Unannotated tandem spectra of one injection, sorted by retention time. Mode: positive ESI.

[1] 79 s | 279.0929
FAINT (≤ 10 %): [60.9498 64.9510 68.9440 75.0257 85.9317 93.9558 136.0750 149.0226 210.7657 215.1381 223.0741 233.0708 233.0916 251.1001 261.0866 261.1247 265.2194]
MODERATE (10–50 %): [219.0566]
INTENSE (> 50 %): [279.0932]

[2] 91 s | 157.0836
FAINT (≤ 10 %): [83.0485 97.0275 97.0646 103.8871 105.9540 111.0429 115.9640 126.9549 129.0689 130.0645 133.9493 133.9741 142.0766 144.9652 151.9597]
INTENSE (> 50 %): [157.0836]

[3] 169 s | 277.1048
FAINT (≤ 10 %): [50.0798 50.8991 57.0240 64.0351 70.9027 101.1323 140.1678 149.0597 161.0568 161.0948 162.0895 171.0796 185.0278 201.1648 206.2303 213.0918 219.1977 227.1664 231.0993 238.2847 249.1225]
MODERATE (10–50 %): [163.0274 207.0534 233.0690 235.1673 251.0797]
INTENSE (> 50 %): [259.1152]

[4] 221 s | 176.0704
FAINT (≤ 10 %): [53.9487 67.9068 131.0851 133.0281 133.0637 141.9851 148.0745]
MODERATE (10–50 %): [130.0285]
INTENSE (> 50 %): [148.0391 176.0718]

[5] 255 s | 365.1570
FAINT (≤ 10 %): [74.9316 87.9639 93.9404 99.9075 121.0644 136.8877 161.8703 173.0951 187.2077 207.0529 215.1094 222.1790 224.7793 229.1212 273.1126 285.8166 301.1145 319.1288 333.1456 347.1215]
MODERATE (10–50 %): [233.0691 251.0807 277.0944 321.1212 347.1662]
INTENSE (> 50 %): [365.1539]

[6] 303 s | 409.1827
FAINT (≤ 10 %): [56.0543 116.0501 163.0278 202.1003 207.0536 251.0803 259.0862 303.1121 321.1212 363.1522 365.1482 391.1499 391.1942 399.1907]
MODERATE (10–50 %): [233.0691 277.0956]
INTENSE (> 50 %): [409.1822]

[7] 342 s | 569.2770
FAINT (≤ 10 %): [140.1064 393.2056 438.2388]
MODERATE (10–50 %): [437.2352]
INTENSE (> 50 %): [569.2772]

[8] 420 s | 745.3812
FAINT (≤ 10 %): [52.9951 61.9147 90.1119 142.1314 174.9134 183.0908 188.1866 197.0726 274.8990 345.3472 346.3678 393.2085 395.3429 536.3105 577.0023 614.3469]
MODERATE (10–50 %): [613.3391]
INTENSE (> 50 %): [745.3815]

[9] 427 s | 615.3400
MODERATE (10–50 %): [614.3429]
INTENSE (> 50 %): [615.3452]

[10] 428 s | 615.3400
MODERATE (10–50 %): [614.3433]
INTENSE (> 50 %): [615.3452]

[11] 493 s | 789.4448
FAINT (≤ 10 %): [705.2579]
INTENSE (> 50 %): [789.4434]

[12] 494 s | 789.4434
INTENSE (> 50 %): [789.4434]

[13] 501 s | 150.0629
FAINT (≤ 10 %): [105.0332 122.0315]
MODERATE (10–50 %): [106.0365]
INTENSE (> 50 %): [150.0626]

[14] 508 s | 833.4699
INTENSE (> 50 %): [833.4703]

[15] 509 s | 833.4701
INTENSE (> 50 %): [833.4694]

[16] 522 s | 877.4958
FAINT (≤ 10 %): [544.3938]
INTENSE (> 50 %): [877.4962]

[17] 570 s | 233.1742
MODERATE (10–50 %): [51.9592 87.0146 131.0849 135.0811 137.1550 145.0650 159.8849 168.0574 191.1425 191.9306 194.0976 205.1007 205.1201 210.1473 215.1072]
INTENSE (> 50 %): [145.1012 159.0807 159.1163 173.0597 173.0956 173.1323 187.0757 187.1112 191.1054 218.1084]

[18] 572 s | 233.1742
MODERATE (10–50 %): [69.0050 78.9570 87.0431 95.0849 104.9246 127.9927 175.0739 176.8743 185.9593 187.0749 187.1479 187.8914 191.0697 205.1012 231.2917]
INTENSE (> 50 %): [63.8985 105.0694 145.1008 159.0796 159.1159 173.0957 173.1318 177.0902 187.1114 191.1053 205.1207 215.1416]

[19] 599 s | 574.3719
FAINT (≤ 10 %): [51.0542 56.0472 60.9948 62.9714 68.9261 115.1069 123.1037 126.9324 152.0085 225.8641 365.9283 470.7568 492.2925 514.3475 556.0419 556.8538]
MODERATE (10–50 %): [122.0962 556.3632]
INTENSE (> 50 %): [574.3729]

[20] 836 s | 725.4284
FAINT (≤ 10 %): [507.2762 508.2786 693.4025 719.0661]
INTENSE (> 50 %): [725.4282]

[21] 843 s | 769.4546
FAINT (≤ 10 %): [551.3016 552.3047]
INTENSE (> 50 %): [769.4542]

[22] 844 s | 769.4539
FAINT (≤ 10 %): [551.3024 552.3035 737.4260]
INTENSE (> 50 %): [769.4547]

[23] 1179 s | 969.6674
FAINT (≤ 10 %): [53.9045 55.0469 118.9724 150.9606 178.0878 319.7557 409.1098 427.7482 474.3319 534.5593 612.4885 644.0956 734.7215 807.1101 846.7135 848.1226]
INTENSE (> 50 %): [969.6675]

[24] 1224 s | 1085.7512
FAINT (≤ 10 %): [53.9078 64.9478 78.0998 110.0225 119.9449 152.1766 189.8928 201.7812 242.9600 455.7185 457.8136 466.2375 485.1587 498.2758 538.5400 551.6067 622.8331 669.2516 706.3425 764.6048 777.7762 870.6371 873.2216 989.9653]
INTENSE (> 50 %): [1085.7502]

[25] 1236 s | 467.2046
FAINT (≤ 10 %): [62.9813 117.0542 216.9746 224.9436 273.1053 309.0735 329.0995 337.0668]
MODERATE (10–50 %): [467.2035]
INTENSE (> 50 %): [198.9643 242.9540 311.0893 355.0789]

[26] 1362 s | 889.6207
FAINT (≤ 10 %): [88.8832 89.0046 91.0913 113.1265 148.9907 170.9860 198.1875 227.2003 613.8114 672.9667 689.4448 690.4478 784.7399 839.5316 875.1992]
INTENSE (> 50 %): [889.6202]

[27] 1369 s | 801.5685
FAINT (≤ 10 %): [601.3914 602.3951]
INTENSE (> 50 %): [801.5679]

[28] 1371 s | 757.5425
FAINT (≤ 10 %): [557.3634 558.3702]
INTENSE (> 50 %): [757.5420]

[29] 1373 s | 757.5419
FAINT (≤ 10 %): [557.3643 558.3663]
INTENSE (> 50 %): [757.5424]

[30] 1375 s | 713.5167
FAINT (≤ 10 %): [513.3390 514.3453]
INTENSE (> 50 %): [713.5162]

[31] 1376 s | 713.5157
FAINT (≤ 10 %): [513.3390 514.3398]
INTENSE (> 50 %): [713.5163]

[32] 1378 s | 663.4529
FAINT (≤ 10 %): [57.0697 147.1159 227.2004 251.0458 307.1089 327.0773 363.1696 440.2050 496.2677 551.3281]
MODERATE (10–50 %): [383.1402]
INTENSE (> 50 %): [439.2025 495.2652]

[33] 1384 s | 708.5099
FAINT (≤ 10 %): [50.0735 55.0547 77.9372 113.8862 152.9211 228.2044 283.2596 307.1355 331.2134 344.1916 383.1399 397.0066 576.9340 584.7528 607.3869]
MODERATE (10–50 %): [227.2000 439.2026 551.3274]
INTENSE (> 50 %): [495.2649]

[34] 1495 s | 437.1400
FAINT (≤ 10 %): [203.0353 204.0294 205.0152 221.0448 250.0846 260.1047 275.1283 286.9839 313.0383 437.1365]
MODERATE (10–50 %): [116.9715 189.0202 190.0157 205.0516 207.0311 208.0388 217.0521 218.0593 219.0674 231.0700 245.0846 247.0986 249.0773 273.1162 274.1236 311.1517 329.1603 357.1804 409.1182 414.1237]
INTENSE (> 50 %): [191.0362 232.0753 233.0831 246.0910 334.1666 432.1339]

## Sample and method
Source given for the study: environmental samples
Instrument: Q Exactive
Preparation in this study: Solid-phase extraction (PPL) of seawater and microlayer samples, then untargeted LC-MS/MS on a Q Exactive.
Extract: solid-phase extraction (PPL)
Material: sea surface microlayer
Setting: seaspray mesocosm
Dataset: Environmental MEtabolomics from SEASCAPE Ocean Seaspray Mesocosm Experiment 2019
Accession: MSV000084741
